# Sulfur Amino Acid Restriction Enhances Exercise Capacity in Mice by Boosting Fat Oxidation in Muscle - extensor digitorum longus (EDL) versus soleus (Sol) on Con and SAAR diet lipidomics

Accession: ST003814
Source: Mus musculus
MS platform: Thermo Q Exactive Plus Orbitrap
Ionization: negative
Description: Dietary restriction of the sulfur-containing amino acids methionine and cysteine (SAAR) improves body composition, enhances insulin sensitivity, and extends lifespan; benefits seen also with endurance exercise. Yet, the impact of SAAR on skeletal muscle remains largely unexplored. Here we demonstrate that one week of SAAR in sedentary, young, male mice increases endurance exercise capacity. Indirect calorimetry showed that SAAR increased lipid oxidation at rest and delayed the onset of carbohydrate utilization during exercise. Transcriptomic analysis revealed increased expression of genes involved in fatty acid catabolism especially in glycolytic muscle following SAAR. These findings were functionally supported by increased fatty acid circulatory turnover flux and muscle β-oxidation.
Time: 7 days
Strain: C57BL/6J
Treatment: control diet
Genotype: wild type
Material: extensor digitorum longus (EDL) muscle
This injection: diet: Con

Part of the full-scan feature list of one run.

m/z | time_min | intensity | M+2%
311.169 | 15.69 | 4.2e6 | 10
752.560 | 15.69 | 4.0e6 | 13
325.184 | 15.69 | 3.9e6 | 7
601.462 | 15.69 | 3.9e6 | 31
339.200 | 15.69 | 2.9e6 | 9
625.506 | 15.69 | 2.5e6 | -
265.148 | 15.69 | 2.3e6 | -
297.153 | 15.69 | 2.2e6 | 14
435.203 | 15.69 | 1.5e6 | -
702.546 | 15.71 | 1.3e7 | 11
788.560 | 15.71 | 6.4e6 | 10
821.632 | 15.71 | 5.0e6 | 44
806.571 | 15.71 | 1.8e6 | -
845.676 | 15.73 | 3.4e7 | 15
746.606 | 15.73 | 1.1e7 | 14
844.587 | 15.73 | 6.5e6 | 16
381.374 | 15.73 | 5.8e6 | 4
848.650 | 15.73 | 3.3e6 | 21
927.678 | 15.73 | 2.1e6 | 12
726.638 | 15.73 | 1.6e6 | -
762.601 | 15.76 | 3.4e7 | 14
742.632 | 15.76 | 5.6e6 | -
641.548 | 15.76 | 4.1e6 | 11
614.529 | 15.76 | 3.0e6 | 29
629.549 | 15.76 | 1.8e6 | -
718.575 | 15.76 | 1.6e6 | -
834.623 | 15.78 | 8.0e6 | 39
705.677 | 15.78 | 3.1e6 | 13
847.646 | 15.78 | 3.0e6 | -
871.691 | 15.80 | 4.7e7 | 16
858.668 | 15.80 | 1.5e7 | 15
861.642 | 15.80 | 3.9e6 | 17
953.694 | 15.80 | 2.7e6 | 18
798.645 | 15.83 | 4.7e6 | 13
859.588 | 15.83 | 2.3e6 | -
699.521 | 15.87 | 2.9e7 | -
623.574 | 15.87 | 2.1e7 | 10
626.548 | 15.87 | 5.4e6 | 8
738.346 | 15.87 | 2.7e6 | 8
599.529 | 15.87 | 2.1e6 | 28
728.560 | 15.90 | 3.8e7 | 12
638.573 | 15.90 | 8.7e6 | 10
884.683 | 15.90 | 2.9e6 | 18
825.604 | 15.92 | 4.5e6 | 22
810.563 | 15.92 | 2.2e6 | 13
651.521 | 15.94 | 9.6e6 | 11
675.521 | 15.94 | 2.6e6 | -
778.575 | 15.97 | 6.3e6 | 23
874.657 | 15.99 | 2.7e6 | -
675.667 | 15.99 | 2.7e6 | 14
751.575 | 15.99 | 2.6e6 | 15
847.691 | 15.99 | 1.9e6 | 15
725.537 | 16.01 | 7.7e6 | -
842.673 | 16.03 | 4.5e6 | 15
818.628 | 16.03 | 2.0e6 | 38
701.537 | 16.06 | 7.7e6 | 12
874.709 | 16.06 | 1.7e6 | -
802.576 | 16.08 | 1.1e7 | -
493.499 | 16.08 | 3.0e6 | 7
836.641 | 16.08 | 1.6e6 | 40
859.692 | 16.10 | 1.1e7 | 24
868.689 | 16.10 | 9.8e6 | 18
677.537 | 16.10 | 7.6e6 | 11
844.645 | 16.10 | 4.0e6 | 46
707.668 | 16.10 | 2.3e6 | 13
871.663 | 16.10 | 1.7e6 | -
772.587 | 16.13 | 2.1e6 | 14
395.389 | 16.17 | 9.2e6 | 4
872.685 | 16.17 | 5.1e6 | -
848.640 | 16.20 | 2.3e6 | 39
610.579 | 16.20 | 2.2e6 | 8
804.588 | 16.24 | 2.4e6 | -
730.612 | 16.24 | 2.3e6 | 15
655.564 | 16.24 | 2.2e6 | 12
627.521 | 16.27 | 1.7e7 | 9
727.637 | 16.27 | 1.5e7 | 13
652.589 | 16.27 | 8.1e6 | 10
671.529 | 16.27 | 2.7e6 | 11
603.477 | 16.27 | 2.3e6 | 33
507.515 | 16.27 | 2.0e6 | 7
674.503 | 16.27 | 1.9e6 | 10
856.689 | 16.38 | 2.4e6 | 15
629.493 | 16.38 | 2.3e6 | 34
653.537 | 16.41 | 2.5e7 | 10
697.545 | 16.41 | 2.2e6 | 8
700.519 | 16.41 | 1.5e6 | -
849.663 | 16.43 | 3.1e6 | 48
955.710 | 16.43 | 2.3e6 | 19
873.707 | 16.45 | 3.0e7 | 17
678.605 | 16.45 | 2.7e6 | 13
683.526 | 16.50 | 3.3e6 | -
886.699 | 16.52 | 3.5e7 | 17
862.655 | 16.52 | 1.2e7 | 42
826.676 | 16.52 | 8.9e6 | 15
889.672 | 16.52 | 5.3e6 | 17
968.702 | 16.52 | 2.8e6 | 20
707.595 | 16.52 | 2.7e6 | 12
704.621 | 16.55 | 1.2e7 | 12
409.405 | 16.57 | 4.5e6 | 5
727.553 | 16.59 | 1.1e7 | -
679.553 | 16.59 | 9.0e6 | 9
766.377 | 16.59 | 7.7e6 | 9
651.605 | 16.62 | 1.1e7 | 11
666.605 | 16.62 | 1.9e6 | 12
703.553 | 16.66 | 1.8e7 | -
717.713 | 16.66 | 1.8e6 | 15
566.552 | 16.69 | 2.0e6 | 8
952.707 | 16.69 | 1.8e6 | -
810.680 | 16.69 | 1.5e6 | 16
870.704 | 16.71 | 2.0e7 | 17
846.660 | 16.71 | 8.9e6 | 42
873.678 | 16.71 | 3.3e6 | 14
902.685 | 16.71 | 1.9e6 | 18
889.718 | 16.73 | 1.9e6 | -
864.671 | 16.73 | 1.5e6 | 43
729.568 | 16.76 | 2.6e6 | 13
692.621 | 16.78 | 2.9e6 | 11
683.195 | 16.80 | 3.3e6 | 66
535.546 | 16.85 | 2.0e6 | 9
705.568 | 16.87 | 2.4e6 | 12
755.668 | 16.90 | 2.5e6 | 16
680.621 | 16.94 | 3.7e7 | 12
423.421 | 16.94 | 5.5e6 | 5
656.577 | 16.94 | 2.9e6 | 34
620.599 | 16.94 | 2.4e6 | 11
683.596 | 16.97 | 5.7e6 | 21
655.553 | 16.97 | 5.2e6 | 9
706.636 | 16.99 | 7.6e7 | 13
709.610 | 16.99 | 6.6e6 | 12
682.592 | 16.99 | 6.2e6 | -
646.614 | 16.99 | 4.6e6 | 11
681.569 | 17.08 | 3.6e6 | -
694.636 | 17.25 | 2.4e7 | 12
794.408 | 17.25 | 1.2e7 | 11
745.455 | 17.25 | 2.9e6 | 26
697.611 | 17.25 | 1.9e6 | -
670.592 | 17.25 | 1.7e6 | 32
437.436 | 17.29 | 4.2e6 | 5
930.717 | 17.32 | 3.8e6 | 19
594.583 | 17.32 | 1.9e6 | 8
828.650 | 17.41 | 2.1e6 | 15
623.610 | 17.43 | 2.0e6 | 12
743.632 | 17.48 | 2.1e7 | 13
666.641 | 17.48 | 1.6e6 | 7
759.626 | 17.52 | 4.2e7 | -
739.658 | 17.52 | 6.6e6 | -
684.608 | 17.52 | 3.3e6 | 38
708.652 | 17.55 | 4.6e7 | 12
711.626 | 17.55 | 3.8e6 | 14
648.629 | 17.55 | 2.6e6 | 12
761.633 | 17.59 | 5.8e6 | -
683.584 | 17.59 | 3.0e6 | -
945.740 | 17.64 | 3.0e6 | -
451.452 | 17.64 | 2.8e6 | 6
740.661 | 17.66 | 3.1e6 | -
971.756 | 17.78 | 3.1e6 | -
822.440 | 17.83 | 1.3e7 | 11
722.668 | 17.83 | 1.9e6 | -
825.413 | 17.83 | 1.5e6 | 11
723.663 | 17.87 | 3.2e6 | -
795.629 | 17.90 | 4.1e6 | 17
465.468 | 17.94 | 3.0e6 | 6
947.756 | 17.99 | 3.7e6 | 20
973.771 | 18.08 | 4.3e6 | 23
265.148 | 18.25 | 2.0e6 | -
479.484 | 18.25 | 1.8e6 | 5
853.445 | 18.34 | 2.1e6 | 13
850.472 | 18.36 | 8.6e6 | 13
493.499 | 18.50 | 2.1e6 | 8
665.501 | 18.57 | 1.5e6 | 14
794.621 | 18.62 | 8.9e6 | 15
793.614 | 18.62 | 5.9e6 | -
878.503 | 18.80 | 6.0e6 | 13
762.601 | 18.94 | 2.4e7 | 13
746.606 | 18.94 | 4.1e6 | 14
742.633 | 18.97 | 5.0e6 | -
521.530 | 18.97 | 1.7e6 | -
906.534 | 19.22 | 3.5e6 | 15
861.676 | 19.32 | 1.9e6 | 34
887.691 | 19.41 | 2.3e6 | 44
913.706 | 19.50 | 2.8e6 | 49
889.706 | 19.69 | 2.4e6 | 44
915.722 | 19.80 | 3.1e6 | 48
891.722 | 19.99 | 1.9e6 | 42
917.737 | 20.15 | 3.0e6 | 46
919.753 | 20.45 | 2.5e6 | 49
